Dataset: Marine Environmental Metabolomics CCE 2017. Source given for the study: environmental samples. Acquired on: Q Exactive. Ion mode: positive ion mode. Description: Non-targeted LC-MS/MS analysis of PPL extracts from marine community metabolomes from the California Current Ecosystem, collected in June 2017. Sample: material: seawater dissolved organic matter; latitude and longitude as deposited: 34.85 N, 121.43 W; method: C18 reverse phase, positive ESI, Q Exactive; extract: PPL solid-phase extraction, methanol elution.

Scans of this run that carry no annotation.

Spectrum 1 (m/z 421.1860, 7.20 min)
strong (>30%): 421.187
medium (5-30%): 403.173 343.156 297.149 389.162 357.171 283.133 311.127 325.144 241.123 255.138 375.180 311.164 237.128 315.159 371.150 157.101 265.122 301.144 385.161 271.133 107.086

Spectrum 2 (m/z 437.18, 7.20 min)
strong (>30%): 437.182
medium (5-30%): 405.154 253.124 359.152 299.129 313.145 341.175 341.140 327.124 281.120 241.123 229.123 161.096 345.137 185.096 281.155 271.134 215.108 419.213 239.108 373.166 189.092

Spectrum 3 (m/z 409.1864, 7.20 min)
strong (>30%): 409.187 331.155 313.143 359.150 285.149 271.133 299.128 257.117 377.161 229.123 225.128 373.165 391.174
medium (5-30%): 345.171 303.159 317.139 243.138 289.144 215.108 349.166 107.085 377.115

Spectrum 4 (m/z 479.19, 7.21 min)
strong (>30%): 479.190
medium (5-30%): 447.166 461.217 401.160 135.080 109.065 429.154 447.350 147.081 443.210 95.049 341.138 159.081 133.102 309.148 151.076 355.154 201.092 83.049 215.107 161.097 313.145

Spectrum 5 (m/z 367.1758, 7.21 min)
strong (>30%): 367.175 289.144 229.123 243.139 317.138 215.107 349.165 257.118 271.133 145.101 201.092 187.112 335.149 119.086 321.170 303.159 275.128 159.117 247.133 331.154 307.154 149.097

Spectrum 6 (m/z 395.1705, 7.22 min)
strong (>30%): 395.169 317.139
medium (5-30%): 229.123 271.133 257.117 299.128 215.107 243.138 345.134 285.112 363.144 377.155 335.150 299.164 243.101 187.112 119.086 201.092 303.124 257.156 331.191 377.203

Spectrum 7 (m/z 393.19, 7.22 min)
strong (>30%): 393.192 315.159 375.181 269.154 227.107 343.155
medium (5-30%): 329.175 283.134 297.148 213.128 361.169 347.187 241.123 315.123 333.171 361.125 357.171 255.139 199.113 107.086 259.134 231.103

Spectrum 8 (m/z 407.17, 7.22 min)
strong (>30%): 407.169
medium (5-30%): 329.139 375.144 389.153 389.204 329.175 269.118 311.128 241.124 283.133 315.159 143.118 343.190 287.128 347.150 199.112 227.107 157.101 173.096 311.164 343.161 269.154

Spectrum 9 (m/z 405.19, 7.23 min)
strong (>30%): 405.191
medium (5-30%): 387.179 327.159 369.170 253.123 267.138 359.186 239.107 341.176 299.164 373.168 345.171 157.102 373.124 173.096 147.081 281.154 285.149 225.128 309.149 355.155 187.112

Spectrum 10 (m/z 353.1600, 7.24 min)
strong (>30%): 353.159 275.128 215.107 335.149 247.133 173.097 303.123 187.112 335.187 229.122 321.133 205.122 233.117
medium (5-30%): 201.091 289.144 257.118 243.102 145.101 317.175 219.101 293.138 109.065

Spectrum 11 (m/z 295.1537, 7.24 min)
strong (>30%): 295.154 177.091 203.107 205.086 221.117 153.091 237.112 235.133
medium (5-30%): 217.123 277.145 175.112 107.086 263.128 249.148 131.086 245.117 189.091 161.096 189.127 133.101 157.102 175.076

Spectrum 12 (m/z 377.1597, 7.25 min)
strong (>30%): 377.158 359.149
medium (5-30%): 359.187 137.060 331.154 313.180 299.128 81.070 313.143 299.164 317.139 331.191 341.175 285.149 345.134 109.065 257.117 203.071 327.160 107.086 239.107 225.128

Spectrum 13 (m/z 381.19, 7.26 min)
strong (>30%): 381.191 303.159 349.127 349.165 303.122 363.183 285.148 317.175 215.107 257.154 243.138 345.170 229.122 243.101 289.143 331.154 275.128 271.133 107.085 289.113 187.112 313.143

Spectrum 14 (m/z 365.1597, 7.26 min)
strong (>30%): 365.159 347.186 259.133
medium (5-30%): 287.128 329.175 301.180 347.150 305.138 199.112 245.117 227.108 241.123 319.154 287.164 217.123 157.102 333.134 273.149 133.101 269.153 171.117 119.086

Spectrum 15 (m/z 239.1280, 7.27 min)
strong (>30%): 179.107 161.096 189.091
medium (5-30%): 207.102 133.101 107.086 239.128 107.049 135.117 147.081 119.086 93.070 105.034 163.076 127.039 105.070 137.096 221.117 121.065 91.054 179.072 79.055

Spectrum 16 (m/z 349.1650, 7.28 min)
strong (>30%): 349.165 331.154
medium (5-30%): 303.159 285.149 331.191 271.133 243.138 289.144 257.119 157.102 285.185 257.152 229.122 171.117 313.143 211.112 119.086 215.108 317.142 173.097 183.117 107.086

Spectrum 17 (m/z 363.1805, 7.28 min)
strong (>30%): 363.181 345.170 285.149 299.164
medium (5-30%): 257.153 317.175 243.138 331.155 271.168 239.144 327.159 225.128 157.101 215.107 257.118 197.097 183.117 303.160 211.112 197.133 271.133 171.117

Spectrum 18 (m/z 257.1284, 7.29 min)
strong (>30%): 257.130 229.134 242.105 228.090 229.099
medium (5-30%): 179.107 212.107 207.102 165.091 101.024 119.086 200.095 211.133 184.112 161.096 125.096 241.098 107.086 225.113 183.117 123.081 151.076

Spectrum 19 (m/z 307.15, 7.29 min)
strong (>30%): 307.153 289.180 247.133 229.123 187.112 289.144 215.107 191.070
medium (5-30%): 201.128 261.149 233.117 145.102 205.122 271.167 243.138 275.128 173.133 201.091 251.128 257.118 173.097 159.117

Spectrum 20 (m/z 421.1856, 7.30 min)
strong (>30%): 421.185
medium (5-30%): 403.171 343.155 389.160 297.149 119.086 255.138 301.144 357.170 283.133 311.128 269.152 107.086 361.166 325.144 241.123 183.117 311.164 329.139 315.159 385.208 157.102

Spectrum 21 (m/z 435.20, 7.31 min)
strong (>30%): 417.194 403.132 357.171 311.164 385.167 119.086 371.187 255.138 339.159 241.123 199.112 343.155 329.174 107.086 375.182 83.049 399.180 297.149 157.101 143.086 283.169 145.102

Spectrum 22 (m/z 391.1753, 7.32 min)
strong (>30%): 149.024 391.174
medium (5-30%): 373.162 313.144 331.154 285.149 345.171 211.148 359.150 299.165 327.160 253.123 167.034 299.128 183.117 171.117 373.208 273.185 267.138 355.154 225.128 271.133

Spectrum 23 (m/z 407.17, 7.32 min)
strong (>30%): 407.169
medium (5-30%): 375.144 329.139 389.202 329.175 347.150 269.117 227.107 311.164 283.133 241.122 119.086 301.144 371.186 361.164 357.132 255.138 389.151 315.159 311.128 343.190 109.065

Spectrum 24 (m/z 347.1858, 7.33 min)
strong (>30%): 347.185 329.175 273.185 211.149 301.180 283.169
medium (5-30%): 101.060 131.086 133.101 255.174 105.070 301.143 311.164 157.101 183.117 269.154 227.108 159.117 171.117 119.086 145.102 255.138

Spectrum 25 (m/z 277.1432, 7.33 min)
strong (>30%): 277.143 139.039 175.076
medium (5-30%): 189.128 231.138 95.049 217.122 259.133 217.087
weak (<5%): 157.102 203.106 171.117 233.154 199.112 111.044 245.117 119.086 145.102 189.091

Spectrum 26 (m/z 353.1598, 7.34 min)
strong (>30%): 353.157
medium (5-30%): 275.127 215.107 321.131 335.151 233.117 187.112 173.096 307.154 335.184 247.133 229.123 261.111 293.138 201.091 145.102 317.174 275.163 171.116 243.102 257.153 201.126

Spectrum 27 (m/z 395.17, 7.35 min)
strong (>30%): 395.168 317.139
medium (5-30%): 363.142 257.118 271.133 285.112 345.134 377.157 229.124 331.154 215.107 285.145 303.123 349.166 243.102 289.143 243.138 303.159 299.128 225.128 171.117 201.092

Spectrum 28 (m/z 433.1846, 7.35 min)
strong (>30%): 433.189
medium (5-30%): 415.170 267.138 107.086 355.154 401.162 119.086 369.171 387.181 128.107 157.102 109.065 159.150 341.176 81.070 281.154 337.144 373.165 133.101 135.081 171.117 163.076

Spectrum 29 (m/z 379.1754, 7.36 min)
strong (>30%): 379.174 301.143 361.165 319.154
medium (5-30%): 347.150 333.169 259.133 241.122 273.148 255.138 287.128 315.159 283.133 343.154 199.112 231.102 213.128 171.117 157.101 173.096 227.107 185.133

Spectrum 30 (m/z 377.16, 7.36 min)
strong (>30%): 377.158
medium (5-30%): 359.187 271.133 345.134 299.128 317.139 359.148 211.112 225.127 253.122 331.157 243.138 285.148 229.123 257.154 239.108 331.191 183.117 299.164 285.112 197.133 313.180

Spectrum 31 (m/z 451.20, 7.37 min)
strong (>30%): 401.161 373.166 433.179 267.138 355.155 419.176 341.139 313.144 143.086 271.133 161.096 119.086 157.102 327.161 211.113 105.070 109.065 159.117 229.123 447.348 331.155 107.086

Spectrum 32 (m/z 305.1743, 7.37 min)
strong (>30%): 173.096 305.174 245.154
medium (5-30%): 287.164 201.127 227.143 191.107 259.170 195.102 157.101 171.117 245.117 187.112 83.050 199.112 149.096 161.096 109.065 227.107 287.128 185.096 247.134

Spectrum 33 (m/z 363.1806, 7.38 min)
strong (>30%): 363.180 345.170 285.148 299.164 317.175
medium (5-30%): 327.159 257.154 303.159 331.154 271.135 173.096 215.107 157.101 243.102 197.132 239.143 285.112 229.123 171.117 271.169 243.138 257.116

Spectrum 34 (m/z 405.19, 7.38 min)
strong (>30%): 405.191
medium (5-30%): 387.184 327.159 281.154 359.187 299.164 341.175 267.138 285.148 345.170 107.085 373.169 253.125 239.107 369.168 133.101 173.096 373.128 157.102 313.143 215.107 211.112

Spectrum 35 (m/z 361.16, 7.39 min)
strong (>30%): 361.164
medium (5-30%): 315.159 343.154 255.139 343.192 301.143 269.154 283.133 241.122 297.148 237.128 329.139 109.065 157.102 301.180 95.086 227.143 171.117 297.185 213.127 107.085 197.132

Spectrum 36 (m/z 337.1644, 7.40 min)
strong (>30%): 235.133 337.163 151.076 97.029
medium (5-30%): 319.154 217.122 259.133 273.149 189.128 171.117 175.112 231.138 185.133 245.154 159.117 291.159 301.145 203.106 145.102 199.112 207.139 133.102

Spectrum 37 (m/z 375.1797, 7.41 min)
strong (>30%): 375.179
medium (5-30%): 357.170 297.148 343.155 269.154 329.175 255.139 315.159 357.208 311.164 283.170 157.102 283.133 339.159 357.133 241.123 237.127 269.118 119.085 171.117 209.134
weak (<5%): 251.143

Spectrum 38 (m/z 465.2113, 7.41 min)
strong (>30%): 447.206 433.148 107.086 119.086 447.347 95.049 387.182 149.097 369.170 161.097 133.102 109.065 253.123 145.101 157.102 163.076 213.127 351.160 433.193 123.081 355.156 327.122

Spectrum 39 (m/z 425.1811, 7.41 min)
strong (>30%): 425.186 287.128
medium (5-30%): 347.150 315.122 227.107 283.133 241.123 119.086 269.117 329.138 375.141 273.111 157.102 109.065 245.117 105.070 145.101 259.132 171.117 269.153 297.112 273.149

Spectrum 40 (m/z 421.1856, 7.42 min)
strong (>30%): 421.185
medium (5-30%): 343.155 403.172 297.148 389.160 325.143 283.133 315.159 361.165 311.128 329.138 269.153 255.138 109.065 385.161 145.102 357.171 375.179 107.086 211.112 133.101 159.081

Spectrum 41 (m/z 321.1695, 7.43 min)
strong (>30%): 321.169 303.159 261.148
medium (5-30%): 257.153 275.164 215.143 243.138 215.108 187.112 289.144 159.117 261.113 173.096 145.102 201.127 289.107 229.123 139.076 119.086 285.148 271.133 201.091

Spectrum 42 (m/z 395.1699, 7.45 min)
strong (>30%): 395.168
medium (5-30%): 317.139 257.117 271.133 229.122 299.128 173.097 243.138 285.113 363.144 187.112 157.101 299.164 303.122 377.203 289.144 285.148 335.149 215.107 331.154 109.064 119.086

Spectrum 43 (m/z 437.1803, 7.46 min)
strong (>30%): 437.180
medium (5-30%): 405.152 313.144 299.128 341.176 119.085 107.086 345.134 257.116 239.107 419.169 109.065 327.123 161.097 359.187 211.112 359.149 267.138 135.081 225.129 253.122 317.139

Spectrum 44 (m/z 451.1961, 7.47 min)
strong (>30%): 373.165 327.160 419.171 433.187 313.142 107.086 295.132 447.348 173.097 341.138 95.049 165.091 401.159 285.148 119.086 355.190 243.138 203.107 241.122 189.091 133.101 121.101

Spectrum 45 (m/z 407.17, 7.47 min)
strong (>30%): 407.169
medium (5-30%): 329.139 375.144 389.202 269.118 283.133 301.144 241.123 255.139 389.153 287.128 357.171 109.065 329.176 311.164 347.150 343.154 315.158 269.150 297.148 213.128 245.117

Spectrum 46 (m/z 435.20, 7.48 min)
strong (>30%): 417.191 329.175 357.171 297.149 315.159 325.144 403.184 403.138 255.137 371.185 241.124 311.165 121.101 109.065 269.155 399.180 339.159 133.101 283.169 119.086 227.107 389.197

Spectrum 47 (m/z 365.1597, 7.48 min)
strong (>30%): 365.159
medium (5-30%): 347.187 287.128 329.175 333.134 305.139 245.118 301.180 217.123 203.107 287.164 347.149 171.117 199.112 227.107 157.102 241.123 301.144 173.097 283.169 159.117 259.133

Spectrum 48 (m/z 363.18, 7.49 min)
strong (>30%): 363.181 345.171 317.175 299.164 285.148
medium (5-30%): 243.138 303.159 271.169 197.133 183.117 239.143 257.154 327.160 119.086 157.102 331.154 257.117 313.143 171.117 211.113 135.080 225.128

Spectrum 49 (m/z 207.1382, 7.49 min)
strong (>30%): 207.138 123.117 85.029 147.081 189.127 149.096
medium (5-30%): 147.117 119.086 109.101 109.065 175.076 105.070 161.097 121.101 161.133 189.091 165.128 151.076 133.101 81.070 125.060 107.086

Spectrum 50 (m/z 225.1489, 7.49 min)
strong (>30%): 123.117 85.029 207.138
medium (5-30%): 109.101 121.101 149.096 81.070 189.128 225.148 165.091 125.060 107.086 123.081 119.086 147.081 147.117 95.086 151.076
weak (<5%): 165.128 137.096 193.086 105.070

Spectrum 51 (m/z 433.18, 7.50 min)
strong (>30%): 415.165 401.160 109.065 95.049 119.085 173.096 295.132 355.154 157.102 327.160 337.144 397.294 309.148 415.215 389.196 145.101 373.165 369.169 107.086 135.081 267.138 93.070

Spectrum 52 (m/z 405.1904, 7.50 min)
strong (>30%): 405.191 387.181
medium (5-30%): 327.160 281.154 345.171 267.138 119.086 299.165 225.128 215.108 373.169 341.175 359.186 173.096 105.070 211.113 213.128 295.169 171.118 93.070 373.127 161.097

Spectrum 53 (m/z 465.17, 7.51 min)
strong (>30%): 465.165
medium (5-30%): 387.182 109.065 433.145 105.070 369.171 107.086 341.138 415.175 433.189 447.347 135.081 163.076 95.049 151.076 341.176 119.086 161.096 295.132 215.107 187.112 123.081

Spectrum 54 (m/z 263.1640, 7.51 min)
strong (>30%): 263.164
medium (5-30%): 147.081 161.096 189.091 207.102 203.143 245.154 119.086 133.101 159.117
weak (<5%): 185.133 157.101 135.081 105.070 143.086 163.076 203.107 81.070 107.086 245.117 95.049 217.123

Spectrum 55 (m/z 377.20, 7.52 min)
strong (>30%): 377.197 359.185 299.164 299.127 171.117 107.086 317.138 119.086
medium (5-30%): 331.191 157.101 285.148 225.128 211.112 229.122 359.148 345.170 243.137 341.174 133.101 313.143 239.107 173.096

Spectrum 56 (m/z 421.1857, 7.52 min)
strong (>30%): 421.184
medium (5-30%): 343.155 403.171 389.159 283.133 255.138 329.139 325.143 301.143 93.070 297.149 173.096 227.107 133.101 357.170 361.165 109.065 269.154 241.123 311.163 225.128 145.102

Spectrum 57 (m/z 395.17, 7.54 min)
strong (>30%): 395.169
medium (5-30%): 317.138 257.117 299.164 229.123 363.142 285.112 377.155 215.107 271.132 317.175 257.154 303.123 119.086 299.127 243.138 213.128 243.101 331.154 157.102 171.117 345.133

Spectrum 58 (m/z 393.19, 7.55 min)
strong (>30%): 393.191 375.181 315.159 255.138 297.149 227.107 361.127
medium (5-30%): 343.154 269.154 347.187 301.144 333.170 119.086 329.175 241.123 227.143 361.162 287.164 283.133 199.112 259.133 157.101

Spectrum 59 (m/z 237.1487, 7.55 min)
strong (>30%): 237.149 123.081
medium (5-30%): 125.096 177.127 177.091 219.138 135.081 145.101 113.060 205.122 135.117 159.117 93.070 163.112 124.088 149.133 191.143 149.096
weak (<5%): 205.085 121.101 187.112 193.122

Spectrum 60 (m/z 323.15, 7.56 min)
strong (>30%): 323.148
medium (5-30%): 291.122 245.117 265.143 109.065 305.175 203.107 217.123 127.076 95.049 231.102 161.096 305.139 175.112 157.101 287.164 263.128 125.060 199.112 189.091 245.154 159.117

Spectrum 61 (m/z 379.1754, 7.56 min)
strong (>30%): 379.174 301.144
medium (5-30%): 361.165 347.149 241.123 329.138 273.148 315.159 255.138 333.170 287.128 283.133 319.154 199.112 213.128 227.107 171.117 231.139 269.117 343.154 361.203 159.117

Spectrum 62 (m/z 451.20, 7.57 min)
strong (>30%): 451.206
medium (5-30%): 419.172 123.081 341.139 135.081 447.348 355.155 121.101 373.166 313.144 119.086 171.117 109.065 145.102 253.123 163.076 105.070 285.148 161.096 133.101 327.159 295.134

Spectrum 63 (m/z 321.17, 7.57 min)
strong (>30%): 321.168
medium (5-30%): 303.159 289.143 275.164 261.148 119.086 257.154 243.139 215.143 201.091 215.107 201.128 145.102 173.096 285.148 261.113
weak (<5%): 173.133 229.123 157.102 107.086 197.132 159.117
